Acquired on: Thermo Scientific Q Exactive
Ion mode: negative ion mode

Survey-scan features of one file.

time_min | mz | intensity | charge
7.55 | 140.964 | 2.7e5 | -
7.55 | 322.077 | 3.2e5 | -
7.58 | 141.070 | 2.8e5 | -
7.59 | 199.038 | 1.6e5 | -
7.60 | 141.071 | 2.8e5 | -
7.61 | 181.014 | 2.3e5 | -
7.63 | 140.965 | 2.7e5 | -
7.68 | 151.026 | 9.3e5 | 1
7.68 | 214.022 | 2.9e5 | -
7.69 | 160.062 | 4.9e5 | -
7.70 | 127.001 | 3.2e5 | -
7.71 | 179.038 | 8.3e5 | -
7.71 | 141.070 | 2.6e5 | -
7.71 | 215.129 | 6.2e5 | -
7.73 | 141.071 | 2.7e5 | -
7.73 | 175.061 | 1.8e5 | -
7.74 | 218.007 | 3.1e5 | -
7.75 | 116.035 | 7.9e5 | 1
7.75 | 137.036 | 1.6e5 | -
7.76 | 130.051 | 4.4e5 | -
7.76 | 140.963 | 2.8e5 | -
7.78 | 223.020 | 3.0e5 | -
7.79 | 141.071 | 2.8e5 | -
7.80 | 299.006 | 1.6e5 | -
7.81 | 201.026 | 6.0e5 | -
7.82 | 102.020 | 1.7e5 | -
7.83 | 234.976 | 4.1e5 | -
7.84 | 140.965 | 2.4e5 | -
7.84 | 236.971 | 1.6e5 | -
7.85 | 141.070 | 2.5e5 | -
7.87 | 140.963 | 2.2e5 | -
7.87 | 171.103 | 2.0e5 | -
7.88 | 174.992 | 7.6e5 | -
7.88 | 231.124 | 4.6e5 | -
7.90 | 201.113 | 1.1e6 | -
7.91 | 146.046 | 4.4e5 | -
7.91 | 337.045 | 7.4e5 | -
7.91 | 259.119 | 3.3e5 | 1
7.91 | 245.103 | 2.9e5 | 1
7.92 | 217.108 | 7.5e5 | 1
7.92 | 229.072 | 5.9e5 | -
7.92 | 213.041 | 5.0e5 | 1
7.92 | 187.072 | 4.6e5 | -
7.92 | 322.069 | 4.2e5 | 1
7.92 | 257.067 | 3.6e5 | 1
7.92 | 221.046 | 3.5e5 | 1
7.92 | 229.108 | 3.2e5 | -
7.92 | 360.072 | 3.0e5 | -
7.92 | 197.009 | 2.8e5 | -
7.92 | 199.098 | 2.6e5 | -
7.92 | 171.066 | 2.6e5 | -
7.92 | 243.124 | 2.6e5 | -
7.92 | 132.982 | 2.2e5 | -
7.92 | 319.095 | 1.9e5 | -
7.92 | 271.083 | 1.8e5 | -
7.92 | 241.072 | 1.8e5 | -
7.92 | 257.103 | 1.7e5 | -
7.93 | 173.082 | 5.4e5 | 1
7.93 | 153.019 | 3.5e5 | -
7.93 | 227.056 | 3.4e5 | 1
7.93 | 213.077 | 2.8e5 | -
7.93 | 259.082 | 2.6e5 | -
7.93 | 125.024 | 2.3e5 | -
7.93 | 273.098 | 2.2e5 | -
7.93 | 199.061 | 2.1e5 | -
7.93 | 245.067 | 1.9e5 | -
7.93 | 287.114 | 1.8e5 | -
7.93 | 207.030 | 1.8e5 | -
7.94 | 201.041 | 1.4e6 | 1
7.94 | 203.056 | 1.3e6 | 1
7.94 | 187.098 | 1.2e6 | 1
7.94 | 215.056 | 5.3e5 | 1
7.94 | 127.077 | 5.1e5 | -
7.94 | 157.014 | 3.4e5 | -
7.94 | 217.035 | 2.9e5 | -
7.94 | 197.082 | 2.0e5 | -
7.94 | 243.051 | 2.0e5 | -
7.94 | 171.030 | 1.6e5 | -
7.94 | 187.025 | 6.4e5 | -
7.94 | 189.077 | 1.7e5 | -
7.95 | 217.072 | 4.5e5 | 1
7.95 | 215.093 | 4.3e5 | -
7.95 | 189.041 | 3.8e5 | -
7.95 | 259.073 | 3.4e5 | -
7.95 | 243.087 | 3.0e5 | -
7.95 | 143.035 | 2.4e5 | -
7.95 | 295.050 | 2.0e5 | -
7.95 | 221.067 | 1.8e5 | -
7.95 | 231.051 | 1.7e5 | -
7.95 | 231.088 | 7.1e5 | -
7.95 | 99.045 | 6.7e5 | 1
7.95 | 216.099 | 5.3e5 | -
7.95 | 201.077 | 4.9e5 | 1
7.95 | 127.040 | 3.9e5 | -
7.95 | 111.009 | 3.4e5 | -
7.95 | 157.051 | 3.4e5 | -
7.95 | 187.061 | 3.1e5 | 1
7.95 | 175.025 | 2.4e5 | -
7.95 | 224.060 | 2.4e5 | -
7.95 | 155.035 | 2.3e5 | -
7.95 | 299.092 | 2.0e5 | -
7.95 | 231.099 | 1.9e5 | -
7.96 | 115.076 | 4.2e5 | 1
7.96 | 101.061 | 2.9e5 | -
7.96 | 196.025 | 1.9e5 | -
7.99 | 116.929 | 9.1e5 | -
7.99 | 137.892 | 2.7e5 | -
8.00 | 135.895 | 8.0e5 | 1
8.01 | 194.906 | 4.6e5 | -
8.01 | 235.954 | 4.2e5 | -
8.01 | 132.900 | 3.9e5 | -
8.01 | 278.001 | 2.1e5 | -
8.03 | 114.936 | 7.4e5 | -
8.04 | 95.980 | 2.4e5 | -
8.05 | 76.970 | 2.4e5 | -
8.06 | 106.041 | 3.3e5 | -
8.06 | 96.977 | 1.8e5 | -
8.07 | 265.075 | 3.4e5 | -
8.09 | 119.017 | 1.3e6 | -
8.10 | 199.170 | 1.9e5 | -
8.11 | 119.947 | 3.5e5 | -
8.11 | 209.949 | 1.9e5 | 1
8.16 | 172.958 | 3.5e5 | -
8.17 | 92.928 | 2.7e5 | -
8.17 | 94.925 | 2.0e5 | -
8.17 | 141.071 | 1.8e5 | -
8.18 | 179.038 | 1.3e6 | -
8.19 | 114.936 | 6.1e5 | -
8.19 | 176.984 | 2.0e5 | -
8.21 | 144.103 | 1.7e5 | -
8.22 | 141.070 | 1.8e5 | -
8.25 | 140.964 | 1.8e5 | -
8.28 | 132.038 | 1.6e5 | -
8.29 | 182.010 | 9.9e5 | 1
8.29 | 138.020 | 6.4e5 | 1
8.29 | 114.936 | 5.5e5 | -
8.29 | 116.973 | 4.4e5 | -
8.29 | 87.045 | 3.4e5 | -
8.30 | 141.070 | 1.9e5 | -
8.33 | 94.030 | 4.4e5 | -
8.41 | 140.963 | 2.0e5 | -
8.41 | 164.004 | 1.8e5 | -
8.41 | 164.138 | 1.9e5 | -
8.41 | 141.070 | 1.9e5 | -
8.41 | 537.665 | 1.6e5 | 2
8.43 | 114.936 | 5.2e5 | -
8.43 | 164.140 | 2.0e5 | -
8.43 | 141.071 | 1.9e5 | -
8.45 | 140.964 | 2.0e5 | -
8.48 | 157.123 | 4.5e5 | -
8.49 | 204.086 | 7.0e5 | -
8.51 | 285.086 | 1.6e5 | 1
8.52 | 140.964 | 2.1e5 | -
8.53 | 525.665 | 2.2e5 | 2
8.54 | 140.963 | 2.2e5 | -
8.55 | 219.175 | 1.7e5 | -
8.58 | 164.139 | 4.4e5 | -
8.58 | 141.071 | 2.2e5 | -
8.59 | 164.003 | 4.1e5 | -
8.61 | 204.064 | 1.7e5 | -
8.63 | 141.070 | 2.3e5 | -
8.64 | 260.060 | 2.6e5 | 1
8.65 | 147.045 | 9.8e5 | -
8.67 | 246.075 | 7.2e5 | -
8.69 | 165.069 | 1.7e5 | -
8.70 | 143.108 | 3.1e5 | -
8.70 | 140.964 | 2.3e5 | -
8.70 | 171.139 | 2.0e5 | -
8.70 | 340.034 | 1.8e5 | -
8.70 | 163.993 | 1.6e5 | -
8.71 | 147.045 | 9.4e5 | 1
8.71 | 164.152 | 1.8e5 | -
8.73 | 119.017 | 1.2e6 | -
8.73 | 126.905 | 5.8e5 | -
8.73 | 130.133 | 3.5e5 | -
8.73 | 227.202 | 1.6e5 | 1
8.73 | 166.076 | 1.6e5 | -
8.74 | 106.041 | 4.6e5 | -
8.75 | 147.045 | 8.9e5 | -
8.75 | 164.139 | 4.6e5 | 1
8.75 | 98.967 | 3.9e5 | -
8.78 | 130.135 | 7.0e5 | -
8.78 | 141.070 | 2.2e5 | -
8.79 | 164.003 | 3.3e5 | -
8.80 | 131.035 | 7.2e5 | -
8.81 | 130.039 | 8.3e5 | -
8.81 | 164.007 | 2.1e5 | -
8.82 | 242.078 | 3.3e5 | -
8.82 | 140.963 | 2.3e5 | -
8.84 | 131.035 | 6.2e5 | -
8.85 | 141.071 | 2.4e5 | -
8.86 | 126.905 | 5.7e5 | -
8.86 | 164.140 | 3.1e5 | -
8.87 | 106.041 | 4.3e5 | -
8.88 | 126.905 | 5.9e5 | -
8.89 | 73.029 | 4.4e5 | -
8.89 | 130.030 | 3.9e5 | -
8.89 | 131.035 | 5.3e5 | -
8.90 | 130.134 | 1.3e6 | -
8.91 | 115.077 | 3.0e5 | -
